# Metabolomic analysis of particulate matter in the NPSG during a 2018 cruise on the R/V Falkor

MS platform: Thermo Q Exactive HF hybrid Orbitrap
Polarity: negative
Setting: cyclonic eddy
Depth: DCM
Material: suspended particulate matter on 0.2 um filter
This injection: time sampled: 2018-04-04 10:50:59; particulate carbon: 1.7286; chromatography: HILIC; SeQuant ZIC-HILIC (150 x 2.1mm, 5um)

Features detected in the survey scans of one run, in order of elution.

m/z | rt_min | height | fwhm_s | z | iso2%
122.035 | 0.86 | 4.1e5 | 7 | - | -
186.078 | 0.86 | 3.7e5 | 7 | - | -
98.024 | 0.86 | 3.4e5 | 7 | - | -
99.019 | 0.86 | 2.5e5 | 21 | - | -
74.024 | 0.86 | 1.7e5 | 6 | - | -
183.067 | 0.86 | 1.2e5 | 6 | - | -
393.214 | 0.86 | 1.1e5 | 8 | - | -
60.974 | 0.88 | 2.1e5 | 22 | - | -
84.008 | 0.88 | 2.0e5 | 26 | - | -
61.009 | 0.88 | 2.0e5 | 21 | - | -
61.010 | 0.88 | 1.5e5 | 15 | - | -
319.140 | 0.88 | 1.1e5 | 15 | - | -
260.122 | 0.88 | 1.0e5 | 10 | - | -
217.072 | 0.90 | 1.5e5 | 17 | - | -
418.866 | 0.90 | 1.4e5 | 30 | - | -
199.097 | 0.90 | 1.2e5 | 15 | - | -
61.017 | 0.91 | 7.0e5 | 9 | - | -
60.967 | 0.91 | 7.0e5 | 9 | - | -
205.108 | 0.91 | 1.1e5 | 17 | - | -
325.185 | 0.93 | 1.5e5 | 9 | - | -
129.055 | 0.94 | 4.7e5 | 51 | - | -
89.023 | 0.94 | 1.3e5 | 25 | - | -
60.957 | 0.96 | 2.8e5 | 42 | - | -
61.027 | 0.96 | 2.2e5 | 14 | - | -
200.173 | 0.96 | 1.3e5 | 79 | - | -
331.140 | 0.96 | 1.3e5 | 14 | - | -
231.124 | 0.96 | 1.1e5 | 9 | - | -
123.044 | 0.96 | 9.1e4 | 8 | - | -
61.036 | 0.97 | 2.6e5 | 25 | - | -
189.113 | 0.97 | 1.4e5 | 11 | - | -
222.915 | 0.97 | 1.2e5 | 6 | - | -
239.140 | 0.97 | 1.1e5 | 7 | - | -
352.895 | 0.97 | 9.8e4 | 8 | - | -
227.442 | 1.04 | 1.8e5 | 18 | - | -
65.013 | 1.05 | 6.7e5 | 7 | - | -
68.013 | 1.05 | 6.3e5 | 4 | - | -
120.056 | 1.05 | 5.8e5 | 6 | - | -
65.997 | 1.05 | 5.7e5 | 5 | - | -
105.045 | 1.05 | 5.4e5 | 8 | - | -
123.055 | 1.05 | 5.1e5 | 7 | - | -
150.066 | 1.05 | 4.5e5 | 7 | - | -
121.051 | 1.05 | 4.5e5 | 6 | - | -
163.062 | 1.05 | 4.5e5 | 9 | - | -
81.045 | 1.05 | 4.3e5 | 7 | - | -
66.009 | 1.05 | 3.9e5 | 5 | - | -
111.055 | 1.05 | 3.9e5 | 10 | - | -
134.035 | 1.05 | 3.8e5 | 7 | - | -
110.035 | 1.05 | 3.6e5 | 9 | - | -
107.024 | 1.05 | 3.2e5 | 7 | - | -
138.066 | 1.05 | 3.0e5 | 7 | - | -
186.078 | 1.05 | 3.0e5 | 7 | - | -
108.019 | 1.05 | 2.7e5 | 4 | - | -
146.071 | 1.05 | 2.7e5 | 20 | - | -
134.071 | 1.05 | 2.5e5 | 4 | - | -
114.019 | 1.05 | 2.4e5 | 4 | - | -
95.024 | 1.05 | 2.3e5 | 20 | - | -
149.046 | 1.05 | 2.3e5 | 5 | - | -
96.056 | 1.05 | 2.2e5 | 11 | - | -
147.067 | 1.05 | 2.1e5 | 14 | - | -
97.040 | 1.05 | 2.1e5 | 4 | - | -
93.008 | 1.05 | 2.1e5 | 9 | - | -
74.024 | 1.05 | 2.0e5 | 9 | - | -
137.035 | 1.05 | 2.0e5 | 7 | - | -
111.019 | 1.05 | 1.8e5 | 10 | - | -
165.019 | 1.05 | 1.7e5 | 17 | - | -
227.092 | 1.05 | 1.6e5 | 35 | - | -
260.122 | 1.05 | 1.4e5 | 10 | - | -
205.159 | 1.05 | 1.3e5 | 7 | - | -
153.091 | 1.05 | 9.7e4 | 5 | - | -
157.051 | 1.07 | 4.6e5 | 7 | - | -
136.051 | 1.07 | 3.9e5 | 9 | - | -
133.051 | 1.07 | 3.2e5 | 9 | - | -
60.957 | 1.07 | 1.9e5 | 9 | - | -
130.040 | 1.08 | 5.6e5 | 8 | - | -
131.035 | 1.08 | 5.5e5 | 9 | - | -
101.023 | 1.08 | 2.2e5 | 136 | - | -
405.213 | 1.08 | 1.2e5 | 25 | - | -
115.003 | 1.08 | 9.3e4 | 17 | - | -
124.051 | 1.10 | 2.4e5 | 10 | - | -
117.055 | 1.10 | 1.6e5 | 21 | - | -
206.950 | 1.10 | 1.5e5 | 9 | - | -
191.092 | 1.10 | 1.3e5 | 17 | - | -
199.134 | 1.10 | 1.3e5 | 65 | - | -
239.140 | 1.12 | 1.4e5 | 20 | - | -
172.062 | 1.12 | 1.4e5 | 12 | - | -
345.156 | 1.12 | 1.4e5 | 53 | - | -
336.889 | 1.12 | 1.2e5 | 10 | - | -
287.150 | 1.15 | 1.1e5 | 8 | - | -
154.947 | 1.16 | 1.4e5 | 32 | - | -
378.874 | 1.16 | 1.3e5 | 11 | - | -
204.913 | 1.16 | 1.1e5 | 9 | - | -
249.970 | 1.18 | 2.9e5 | 80 | - | -
471.943 | 1.18 | 2.6e5 | 7 | - | -
169.086 | 1.18 | 1.6e5 | 42 | - | -
114.935 | 1.19 | 5.5e5 | 20 | - | -
256.237 | 1.19 | 3.4e5 | 56 | - | -
60.974 | 1.19 | 1.9e5 | 8 | - | -
61.009 | 1.19 | 1.9e5 | 17 | - | -
329.161 | 1.19 | 1.6e5 | 33 | - | -
217.072 | 1.19 | 1.5e5 | 52 | - | -
124.998 | 1.19 | 1.5e5 | 49 | - | -
89.023 | 1.19 | 1.4e5 | 15 | - | -
158.007 | 1.19 | 1.3e5 | 20 | - | -
189.113 | 1.19 | 1.0e5 | 9 | - | -
122.060 | 1.19 | 1.0e5 | 13 | - | -
60.870 | 1.21 | 5.6e5 | 11 | - | -
349.188 | 1.21 | 1.0e5 | 9 | - | -
506.834 | 1.23 | 9.1e4 | 5 | - | -
150.055 | 1.24 | 1.1e5 | 22 | - | -
229.144 | 1.26 | 2.2e5 | 25 | - | -
303.145 | 1.26 | 2.1e5 | 62 | - | -
149.994 | 1.27 | 2.7e5 | 58 | - | -
331.177 | 1.27 | 1.6e5 | 56 | - | -
74.024 | 1.27 | 1.3e5 | 6 | - | -
393.214 | 1.27 | 1.3e5 | 12 | - | -
61.009 | 1.30 | 1.5e5 | 27 | - | -
403.198 | 1.30 | 1.3e5 | 8 | - | -
227.438 | 1.32 | 2.1e5 | 12 | - | -
96.008 | 1.32 | 1.4e5 | 38 | - | -
127.075 | 1.32 | 1.4e5 | 25 | - | -
215.165 | 1.32 | 1.2e5 | 30 | - | -
336.889 | 1.32 | 9.7e4 | 7 | - | -
60.870 | 1.33 | 4.6e5 | 7 | - | -
227.202 | 1.33 | 1.5e5 | 108 | - | -
235.082 | 1.33 | 1.3e5 | 24 | - | -
299.114 | 1.33 | 1.0e5 | 7 | - | -
61.027 | 1.35 | 2.8e5 | 25 | - | -
301.166 | 1.35 | 1.3e5 | 9 | - | -
336.328 | 1.35 | 1.2e5 | 38 | - | -
347.886 | 1.35 | 9.6e4 | 7 | - | -
285.135 | 1.36 | 1.6e5 | 53 | - | -
111.019 | 1.36 | 1.3e5 | 17 | - | -
260.122 | 1.36 | 1.1e5 | 7 | - | -
205.159 | 1.36 | 1.1e5 | 15 | - | -
93.008 | 1.36 | 9.6e4 | 6 | - | -
301.130 | 1.38 | 1.6e5 | 55 | - | -
440.861 | 1.39 | 1.1e5 | 17 | - | -
166.050 | 1.41 | 1.2e5 | 31 | - | -
319.140 | 1.43 | 1.3e5 | 10 | - | -
144.056 | 1.44 | 1.1e5 | 10 | - | -
471.944 | 1.49 | 2.4e5 | 15 | - | -
265.148 | 1.49 | 2.1e5 | 6 | - | -
311.169 | 1.49 | 1.6e5 | 103 | - | -
105.959 | 1.50 | 4.5e5 | 159 | - | -
222.915 | 1.50 | 1.4e5 | 24 | - | -
189.113 | 1.50 | 1.3e5 | 6 | - | -
60.974 | 1.52 | 1.8e5 | 21 | - | -
331.140 | 1.52 | 1.3e5 | 28 | - | -
249.098 | 1.52 | 9.5e4 | 13 | - | -
82.029 | 1.53 | 5.3e5 | 4 | - | -
65.997 | 1.53 | 3.8e5 | 39 | - | -
124.051 | 1.53 | 2.0e5 | 25 | - | -
119.034 | 1.53 | 1.4e5 | 12 | - | -
199.061 | 1.53 | 9.7e4 | 16 | - | -
74.024 | 1.55 | 1.2e5 | 53 | - | -
144.964 | 1.56 | 6.5e5 | 5 | - | -
60.974 | 1.56 | 1.7e5 | 15 | - | -
225.113 | 1.56 | 1.0e5 | 18 | - | -
255.124 | 1.56 | 1.0e5 | 7 | - | -
134.960 | 1.56 | 9.5e4 | 18 | - | -
115.003 | 1.56 | 9.4e4 | 14 | - | -
241.145 | 1.56 | 9.1e4 | 10 | - | -
227.436 | 1.58 | 1.3e5 | 10 | - | -
68.013 | 1.59 | 4.7e5 | 12 | - | -
60.957 | 1.59 | 2.7e5 | 29 | - | -
125.035 | 1.59 | 1.7e5 | 12 | - | -
117.055 | 1.59 | 1.4e5 | 37 | - | -
71.013 | 1.59 | 1.1e5 | 5 | - | -
108.056 | 1.59 | 1.0e5 | 9 | - | -
89.023 | 1.59 | 1.0e5 | 12 | - | -
169.086 | 1.61 | 1.5e5 | 13 | - | -
122.060 | 1.61 | 1.1e5 | 6 | - | -
61.002 | 1.62 | 6.4e5 | 9 | - | -
60.870 | 1.62 | 6.1e5 | 13 | - | -
114.935 | 1.62 | 6.0e5 | 14 | - | -
299.114 | 1.62 | 1.1e5 | 8 | - | -
209.095 | 1.64 | 3.7e5 | 6 | - | -
171.138 | 1.64 | 2.5e5 | 32 | - | -
199.134 | 1.64 | 1.8e5 | 34 | - | -
433.245 | 1.64 | 1.0e5 | 7 | - | -
389.182 | 1.65 | 1.6e5 | 45 | - | -
418.866 | 1.65 | 1.3e5 | 16 | - | -
82.040 | 1.67 | 6.9e5 | 6 | - | -
92.024 | 1.67 | 5.5e5 | 6 | - | -
105.045 | 1.67 | 4.9e5 | 18 | - | -
114.019 | 1.67 | 2.6e5 | 12 | - | -
172.138 | 1.67 | 2.3e5 | 6 | - | -
61.010 | 1.67 | 1.9e5 | 86 | - | -
96.969 | 1.67 | 1.2e5 | 7 | - | -
283.119 | 1.67 | 9.9e4 | 14 | - | -
120.056 | 1.69 | 5.4e5 | 24 | - | -
130.040 | 1.69 | 3.4e5 | 11 | - | -
163.062 | 1.69 | 3.0e5 | 22 | - | -
147.066 | 1.69 | 2.2e5 | 32 | - | -
90.009 | 1.69 | 1.8e5 | 19 | - | -
144.056 | 1.69 | 1.8e5 | 17 | - | -
93.008 | 1.69 | 1.6e5 | 13 | - | -
349.187 | 1.69 | 1.5e5 | 9 | - | -
173.118 | 1.69 | 1.3e5 | 5 | - | -
325.185 | 1.69 | 1.0e5 | 8 | - | -
65.013 | 1.70 | 5.6e5 | 6 | - | -
114.935 | 1.70 | 5.1e5 | 11 | - | -
122.035 | 1.70 | 1.9e5 | 25 | - | -
99.019 | 1.70 | 1.7e5 | 9 | - | -
336.328 | 1.70 | 1.6e5 | 19 | - | -
329.161 | 1.70 | 1.4e5 | 14 | - | -
189.113 | 1.70 | 1.3e5 | 6 | - | -
215.129 | 1.70 | 9.5e4 | 8 | - | -
299.150 | 1.72 | 1.6e5 | 56 | - | -
61.027 | 1.73 | 2.5e5 | 13 | - | -
124.001 | 1.73 | 1.4e5 | 7 | - | -
119.034 | 1.73 | 1.4e5 | 51 | - | -
146.071 | 1.73 | 1.2e5 | 16 | - | -
143.107 | 1.75 | 5.3e5 | 14 | - | -
227.129 | 1.75 | 2.4e5 | 43 | - | -
257.140 | 1.75 | 1.9e5 | 89 | - | -
405.214 | 1.75 | 1.2e5 | 19 | - | -
140.977 | 1.75 | 1.1e5 | 6 | - | -
133.051 | 1.76 | 3.1e5 | 22 | - | -
61.017 | 1.76 | 2.1e5 | 6 | - | -
162.067 | 1.76 | 1.7e5 | 48 | - | -
183.102 | 1.76 | 1.2e5 | 7 | - | -
287.151 | 1.76 | 9.9e4 | 5 | - | -
185.118 | 1.78 | 1.4e5 | 33 | - | -
200.173 | 1.78 | 1.2e5 | 12 | - | -
241.108 | 1.79 | 2.6e5 | 24 | - | -
239.140 | 1.79 | 1.7e5 | 34 | - | -
191.092 | 1.79 | 1.4e5 | 31 | - | -
125.899 | 1.79 | 1.0e5 | 8 | - | -
103.039 | 1.81 | 1.7e5 | 25 | - | -
365.182 | 1.82 | 1.1e5 | 15 | - | -
189.113 | 1.84 | 9.9e4 | 10 | - | -
60.870 | 1.85 | 5.7e5 | 10 | - | -
118.040 | 1.85 | 4.6e5 | 5 | - | -
121.051 | 1.85 | 4.6e5 | 11 | - | -
129.091 | 1.85 | 4.2e5 | 11 | - | -
172.062 | 1.85 | 1.5e5 | 14 | - | -
61.017 | 1.87 | 5.3e5 | 10 | - | -
389.183 | 1.87 | 1.6e5 | 6 | - | -
60.967 | 1.89 | 6.6e5 | 21 | - | -
215.165 | 1.89 | 1.4e5 | 33 | - | -
132.983 | 1.89 | 1.0e5 | 7 | - | -
243.160 | 1.90 | 1.1e5 | 9 | - | -
135.970 | 1.93 | 5.7e5 | 86 | - | -
114.935 | 1.93 | 4.9e5 | 6 | - | -
61.017 | 1.93 | 3.7e5 | 11 | - | -
207.012 | 1.93 | 2.0e5 | 7 | - | -
301.166 | 1.93 | 1.5e5 | 39 | - | -
449.240 | 1.93 | 1.2e5 | 13 | - | -
393.274 | 1.93 | 1.1e5 | 5 | - | -
235.119 | 1.95 | 3.4e5 | 67 | - | -
176.843 | 1.95 | 1.8e5 | 8 | - | -
277.166 | 1.95 | 1.7e5 | 16 | - | -
249.098 | 1.95 | 1.4e5 | 23 | - | -
127.075 | 1.95 | 1.2e5 | 10 | - | -
122.060 | 1.95 | 1.0e5 | 9 | - | -
278.133 | 1.96 | 2.0e5 | 26 | - | -
60.974 | 1.96 | 1.7e5 | 27 | - | -
260.122 | 1.96 | 1.2e5 | 17 | - | -
160.911 | 1.96 | 9.6e4 | 4 | - | -
227.430 | 1.98 | 1.8e5 | 16 | - | -
331.140 | 1.98 | 1.3e5 | 24 | - | -
185.081 | 1.99 | 5.9e5 | 14 | - | -
171.102 | 1.99 | 3.8e5 | 18 | - | -
158.008 | 1.99 | 1.5e5 | 42 | - | -
117.018 | 1.99 | 1.1e5 | 8 | - | -
114.935 | 2.01 | 5.4e5 | 5 | - | -
331.177 | 2.01 | 2.1e5 | 38 | - | -
345.156 | 2.01 | 1.6e5 | 15 | - | -
293.125 | 2.01 | 1.4e5 | 15 | - | -
183.102 | 2.01 | 1.2e5 | 8 | - | -
325.185 | 2.01 | 1.1e5 | 6 | - | -
145.086 | 2.01 | 1.1e5 | 16 | - | -
124.001 | 2.01 | 1.1e5 | 16 | - | -
216.095 | 2.01 | 9.9e4 | 10 | - | -
245.140 | 2.02 | 2.3e5 | 10 | - | -
169.086 | 2.02 | 1.7e5 | 35 | - | -
349.188 | 2.02 | 1.2e5 | 15 | - | -
203.056 | 2.02 | 1.1e5 | 16 | - | -
243.124 | 2.04 | 5.0e5 | 95 | - | -
291.145 | 2.04 | 3.9e5 | 16 | - | -
219.124 | 2.04 | 3.9e5 | 5 | - | -
237.124 | 2.04 | 3.7e5 | 32 | - | -
335.172 | 2.04 | 3.4e5 | 25 | - | -
201.113 | 2.04 | 3.4e5 | 40 | - | -
271.119 | 2.04 | 2.9e5 | 35 | - | -
227.092 | 2.04 | 2.1e5 | 28 | - | -
301.130 | 2.04 | 1.7e5 | 27 | - | -
197.082 | 2.04 | 1.3e5 | 8 | - | -
173.118 | 2.04 | 1.2e5 | 4 | - | -
87.008 | 2.05 | 7.0e5 | 89 | - | -
245.103 | 2.05 | 5.7e5 | 8 | - | -
217.108 | 2.05 | 4.8e5 | 11 | - | -
201.077 | 2.05 | 4.7e5 | 14 | - | -
275.114 | 2.05 | 4.1e5 | 12 | - | -
187.097 | 2.05 | 3.6e5 | 28 | - | -
157.086 | 2.05 | 2.6e5 | 9 | - | -
247.119 | 2.05 | 2.4e5 | 7 | - | -
275.150 | 2.05 | 2.3e5 | 17 | - | -
199.097 | 2.05 | 2.0e5 | 17 | - | -
287.114 | 2.05 | 2.0e5 | 30 | - | -
235.082 | 2.05 | 1.7e5 | 45 | - | -
319.140 | 2.05 | 1.7e5 | 9 | - | -
103.039 | 2.05 | 1.6e5 | 77 | - | -
123.044 | 2.05 | 1.5e5 | 12 | - | -
329.161 | 2.05 | 1.5e5 | 16 | - | -
225.113 | 2.05 | 1.2e5 | 29 | - | -
169.050 | 2.05 | 1.1e5 | 9 | - | -
357.192 | 2.05 | 1.0e5 | 8 | - | -
187.061 | 2.07 | 2.5e5 | 28 | - | -
261.135 | 2.07 | 1.8e5 | 5 | - | -
389.182 | 2.07 | 1.5e5 | 6 | - | -
231.124 | 2.07 | 1.5e5 | 32 | - | -
283.119 | 2.07 | 1.1e5 | 5 | - | -
163.076 | 2.07 | 1.1e5 | 7 | - | -
200.173 | 2.07 | 1.0e5 | 8 | - | -
203.092 | 2.08 | 6.9e5 | 10 | - | -
129.055 | 2.08 | 5.9e5 | 108 | - | -
227.427 | 2.08 | 2.1e5 | 24 | - | -
60.978 | 2.08 | 1.7e5 | 32 | - | -
139.076 | 2.08 | 1.2e5 | 13 | - | -
259.083 | 2.08 | 1.1e5 | 7 | - | -
120.056 | 2.10 | 5.6e5 | 4 | - | -
82.029 | 2.10 | 5.4e5 | 7 | - | -
231.087 | 2.10 | 4.9e5 | 33 | - | -
143.070 | 2.10 | 4.8e5 | 30 | - | -
157.050 | 2.10 | 4.4e5 | 5 | - | -
148.051 | 2.10 | 4.2e5 | 9 | - | -
105.045 | 2.10 | 4.1e5 | 9 | - | -
127.039 | 2.10 | 3.6e5 | 115 | - | -
111.055 | 2.10 | 2.2e5 | 50 | - | -
110.035 | 2.10 | 1.8e5 | 6 | - | -
217.072 | 2.10 | 1.8e5 | 32 | - | -
146.071 | 2.10 | 1.7e5 | 24 | - | -
134.960 | 2.10 | 1.6e5 | 44 | - | -
261.098 | 2.10 | 1.6e5 | 45 | - | -
198.078 | 2.10 | 1.6e5 | 40 | - | -
114.019 | 2.10 | 1.6e5 | 18 | - | -
125.060 | 2.10 | 1.4e5 | 32 | - | -
205.108 | 2.10 | 1.3e5 | 19 | - | -
108.055 | 2.10 | 1.1e5 | 5 | - | -
68.013 | 2.12 | 4.4e5 | 8 | - | -
92.024 | 2.12 | 4.2e5 | 6 | - | -
130.040 | 2.12 | 3.7e5 | 8 | - | -
65.013 | 2.12 | 3.6e5 | 24 | - | -
136.051 | 2.12 | 3.1e5 | 7 | - | -
168.004 | 2.12 | 2.1e5 | 78 | - | -
95.024 | 2.12 | 2.0e5 | 21 | - | -
124.051 | 2.12 | 1.9e5 | 9 | - | -
144.056 | 2.12 | 1.8e5 | 8 | - | -
138.066 | 2.12 | 1.8e5 | 17 | - | -
71.013 | 2.12 | 1.4e5 | 19 | - | -
229.072 | 2.12 | 1.3e5 | 7 | - | -
111.019 | 2.12 | 1.0e5 | 6 | - | -
76.990 | 2.13 | 4.3e5 | 22 | - | -
97.065 | 2.13 | 3.9e5 | 85 | - | -
150.055 | 2.13 | 1.2e5 | 18 | - | -
173.045 | 2.15 | 7.1e5 | 227 | - | -
191.092 | 2.15 | 1.8e5 | 10 | - | -
83.049 | 2.15 | 1.7e5 | 65 | - | -
72.008 | 2.15 | 1.6e5 | 28 | - | -
293.161 | 2.15 | 1.3e5 | 13 | - | -
166.050 | 2.15 | 1.1e5 | 40 | - | -
61.001 | 2.16 | 7.1e5 | 11 | - | -
171.067 | 2.16 | 4.3e5 | 9 | - | -
131.035 | 2.16 | 3.8e5 | 8 | - | -
133.051 | 2.16 | 3.2e5 | 8 | - | -
163.062 | 2.16 | 3.0e5 | 7 | - | -
122.035 | 2.16 | 2.4e5 | 6 | - | -
247.082 | 2.16 | 1.7e5 | 23 | - | -
61.004 | 2.18 | 1.9e5 | 20 | - | -
122.060 | 2.19 | 1.1e5 | 12 | - | -
319.140 | 2.19 | 9.9e4 | 5 | - | -
60.870 | 2.21 | 5.0e5 | 17 | - | -
60.974 | 2.22 | 2.4e5 | 54 | - | -
101.060 | 2.24 | 4.3e5 | 58 | - | -
60.957 | 2.24 | 2.9e5 | 34 | - | -
156.942 | 2.24 | 2.1e5 | 10 | - | -
167.087 | 2.24 | 1.8e5 | 22 | - | -
102.055 | 2.24 | 1.1e5 | 14 | - | -
60.975 | 2.25 | 1.6e5 | 6 | - | -
239.140 | 2.25 | 1.2e5 | 5 | - | -
431.228 | 2.25 | 9.8e4 | 8 | - | -
317.124 | 2.25 | 9.6e4 | 8 | - | -
61.036 | 2.27 | 2.5e5 | 146 | - | -
142.962 | 2.27 | 1.3e5 | 7 | - | -
176.843 | 2.27 | 1.0e5 | 11 | - | -
165.019 | 2.28 | 2.1e5 | 47 | - | -
127.075 | 2.30 | 9.3e4 | 9 | - | -
61.115 | 2.31 | 6.5e5 | 5 | - | -
60.870 | 2.31 | 6.3e5 | 4 | - | -
199.097 | 2.31 | 1.3e5 | 23 | - | -
172.976 | 2.31 | 1.0e5 | 10 | - | -
299.150 | 2.31 | 9.1e4 | 13 | - | -
60.016 | 2.33 | 1.2e5 | 21 | - | -
209.045 | 2.36 | 1.8e5 | 21 | - | -
137.076 | 2.36 | 1.4e5 | 16 | - | -
138.066 | 2.37 | 1.4e5 | 8 | - | -
114.019 | 2.37 | 1.3e5 | 4 | - | -
189.113 | 2.37 | 1.0e5 | 11 | - | -
